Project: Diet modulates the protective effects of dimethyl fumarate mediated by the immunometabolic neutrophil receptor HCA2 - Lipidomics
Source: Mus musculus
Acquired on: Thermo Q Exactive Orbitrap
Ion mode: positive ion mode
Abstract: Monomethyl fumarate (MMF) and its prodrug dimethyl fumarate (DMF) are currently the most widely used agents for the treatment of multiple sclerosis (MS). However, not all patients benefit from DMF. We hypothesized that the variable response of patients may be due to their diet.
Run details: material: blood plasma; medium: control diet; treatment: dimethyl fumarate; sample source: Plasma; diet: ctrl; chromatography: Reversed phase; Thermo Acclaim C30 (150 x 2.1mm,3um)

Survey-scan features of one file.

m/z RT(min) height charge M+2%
912.5777 3.57 6.6e5 - -
595.3891 3.57 6.2e5 3 -
846.5396 3.57 5.5e5 2 -
851.0287 3.57 4.5e5 2 -
787.5025 3.57 4.3e5 - -
807.0048 3.57 4.1e5 - -
1679.0751 3.57 3.6e5 - -
1177.6763 3.57 3.5e5 - -
1137.5212 3.57 3.2e5 - -
825.0288 3.57 3.1e5 - -
796.0159 3.62 4.4e6 2 -
473.2625 3.62 3.9e6 - -
571.7145 3.62 3.4e6 3 -
774.0031 3.62 3.0e6 2 -
492.3432 3.62 1.9e6 - -
1125.5215 3.62 1.9e6 1 -
557.0391 3.62 1.2e6 3 -
548.3101 3.62 1.2e6 - -
1238.7272 3.62 1.2e6 1 24
1194.7026 3.62 1.1e6 1 24
438.2961 3.62 7.5e5 - -
570.4558 3.62 6.9e5 - -
725.4818 3.62 6.2e5 - -
600.3238 3.62 6.1e5 - -
632.1693 3.62 5.8e5 1 -
1591.0233 3.62 4.7e5 - -
1111.5071 3.62 4.5e5 - -
1548.0033 3.62 2.8e5 - -
738.4909 3.67 5.9e6 2 -
614.1801 3.67 1.7e6 1 -
751.9903 3.67 1.6e6 2 -
1150.6760 3.67 1.0e6 1 -
1106.6501 3.67 7.5e5 - -
526.4299 3.67 7.3e5 - -
684.1626 3.67 7.1e5 1 -
657.2017 3.67 6.9e5 - -
1231.3435 3.67 4.8e5 1 -
703.4711 3.67 4.3e5 - -
1502.9715 3.67 3.7e5 - -
631.1622 3.67 3.2e5 - -
